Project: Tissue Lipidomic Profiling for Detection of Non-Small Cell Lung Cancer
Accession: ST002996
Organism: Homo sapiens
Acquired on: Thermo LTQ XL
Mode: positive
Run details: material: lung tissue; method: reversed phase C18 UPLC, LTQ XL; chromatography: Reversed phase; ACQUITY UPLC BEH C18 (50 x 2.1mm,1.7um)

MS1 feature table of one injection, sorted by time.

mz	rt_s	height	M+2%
190.106	209	1.3e3	-
213.003	212	9.0e3	-
199.304	212	7.0e3	-
104.070	212	4.9e3	-
218.140	212	3.3e3	-
452.299	212	3.0e3	-
149.022	212	2.5e3	-
356.907	212	1.7e3	-
540.346	212	1.7e3	-
419.312	214	3.3e3	-
122.095	214	3.3e3	-
54.117	214	2.3e3	-
53.541	214	2.1e3	-
184.984	214	2.0e3	-
64.016	216	2.3e4	-
484.468	216	1.4e4	-
338.360	216	7.9e3	-
422.297	216	7.7e3	-
384.354	216	7.4e3	-
64.017	216	6.6e3	-
484.475	216	6.1e3	-
64.018	216	5.8e3	-
64.017	216	5.0e3	-
197.499	216	2.5e3	-
197.339	216	2.4e3	-
199.297	216	2.2e3	-
54.112	216	2.0e3	-
54.112	216	1.7e3	-
68.771	216	1.5e3	-
54.107	216	1.4e3	-
90.976	219	3.7e4	-
361.324	219	1.8e4	-
649.656	219	1.8e4	-
312.324	219	1.7e4	-
697.653	219	1.7e4	-
186.045	219	8.7e3	-
199.302	219	8.2e3	-
142.937	219	7.3e3	-
84.586	219	6.3e3	-
288.923	219	4.9e3	-
171.150	219	4.3e3	-
255.943	219	4.0e3	-
164.919	219	3.4e3	-
244.153	219	2.9e3	-
423.024	219	2.7e3	-
69.637	219	2.7e3	-
382.377	219	2.7e3	-
54.114	219	2.4e3	-
283.643	219	2.4e3	-
60.445	219	2.1e3	-
54.120	219	2.0e3	-
338.332	221	3.1e4	-
422.291	221	1.5e4	-
197.420	221	1.2e4	-
678.680	221	9.6e3	-
421.027	221	8.7e3	-
213.006	221	3.3e3	-
304.299	221	3.2e3	-
68.773	221	2.2e3	-
83.075	221	2.2e3	-
344.226	221	2.0e3	-
199.132	221	1.7e3	-
283.935	221	1.7e3	-
199.309	223	7.6e3	-
199.312	223	3.5e3	-
53.544	223	2.4e3	-
144.101	226	3.2e3	-
193.975	226	3.1e3	-
114.065	226	2.7e3	-
165.111	226	2.1e3	-
282.903	228	4.2e3	-
230.174	228	2.8e3	-
122.080	228	1.7e3	-
196.117	230	4.9e3	-
102.130	230	3.6e3	-
288.288	230	2.8e3	-
179.091	230	2.8e3	-
408.304	230	2.3e3	-
158.095	230	2.0e3	-
86.059	230	1.6e3	-
187.046	233	2.9e3	-
198.133	233	2.0e3	-
102.120	233	1.5e3	-
74.096	235	8.9e3	-
100.111	235	8.9e3	-
258.171	235	2.0e3	-
360.360	235	1.8e3	-
54.108	235	1.8e3	-
288.180	235	1.8e3	-
350.265	235	1.8e3	-
183.100	238	3.4e3	-
432.235	238	2.0e3	-
324.215	238	1.9e3	-
283.449	238	1.4e3	-
197.417	240	1.1e4	-
101.070	240	5.9e3	-
392.289	240	5.3e3	-
642.431	240	4.5e3	-
452.298	240	4.2e3	-
180.080	240	3.8e3	-
138.090	240	3.3e3	-
518.331	240	3.0e3	-
255.946	240	2.8e3	-
162.112	240	2.8e3	-
213.148	240	2.4e3	-
185.625	240	2.2e3	-
197.337	240	2.0e3	-
131.117	240	1.8e3	-
622.396	240	1.7e3	-
199.255	240	1.6e3	-
283.643	240	1.5e3	-
245.193	240	1.4e3	-
301.143	242	4.7e3	-
170.067	242	2.9e3	-
112.086	242	2.5e3	-
298.273	242	2.0e3	-
140.053	242	1.5e3	-
237.148	242	1.4e3	-
118.085	245	4.1e4	-
302.142	245	3.3e3	-
202.143	245	2.9e3	-
260.184	245	2.2e3	-
230.138	245	2.1e3	-
145.017	245	1.9e3	-
61.064	247	4.2e4	-
197.412	247	7.5e3	-
173.079	247	3.3e3	-
256.177	247	3.0e3	-
283.838	247	1.5e3	-
245.937	247	1.3e3	-
139.049	249	5.7e4	-
168.124	249	5.5e3	-
430.279	249	5.2e3	-
118.122	249	4.4e3	-
97.075	249	3.8e3	-
258.169	249	2.5e3	-
126.054	249	1.7e3	-
246.171	249	1.6e3	-
163.132	249	1.5e3	-
191.022	249	1.5e3	-
169.125	249	1.4e3	-
213.005	252	5.0e3	-
350.890	252	3.0e3	-
547.514	254	4.7e3	-
146.081	254	3.4e3	-
172.134	254	3.2e3	-
430.285	254	3.1e3	-
384.339	254	2.7e3	-
245.934	254	2.7e3	-
422.026	254	2.0e3	-
436.339	254	1.8e3	-
111.054	254	1.8e3	-
179.063	254	1.5e3	-
236.114	257	2.7e3	-
217.104	257	2.3e3	-
338.331	257	2.2e3	-
121.124	257	2.2e3	-
407.278	257	2.2e3	-
369.382	257	1.9e3	-
647.507	259	6.1e3	-
96.043	259	3.1e3	-
166.107	259	2.4e3	-
184.074	259	2.3e3	-
466.308	259	2.0e3	-
53.548	259	1.6e3	-
250.177	259	1.5e3	-
283.546	259	1.3e3	-
59.048	261	3.1e4	-
407.335	261	6.8e3	-
158.964	261	4.4e3	-
452.387	261	3.2e3	-
122.080	261	2.7e3	-
54.121	261	1.7e3	-
130.158	264	4.1e4	-
102.130	264	5.5e3	-
153.102	264	2.7e3	-
97.039	264	2.6e3	-
230.174	264	2.5e3	-
546.363	264	2.2e3	-
201.007	264	1.9e3	-
69.044	266	2.7e4	-
673.523	266	8.8e3	-
72.080	266	5.6e3	-
212.151	266	3.4e3	-
452.381	266	3.3e3	-
204.122	266	2.9e3	-
408.769	266	2.4e3	-
186.111	266	2.3e3	-
324.215	266	2.3e3	-
117.146	266	1.8e3	-
436.299	266	1.7e3	-
301.139	268	1.8e4	-
90.054	268	1.3e4	-
442.397	268	4.5e3	-
429.407	268	3.9e3	-
488.321	268	3.2e3	-
188.127	268	2.7e3	-
102.134	268	2.1e3	-
54.117	268	1.5e3	-
836.537	271	4.3e3	-
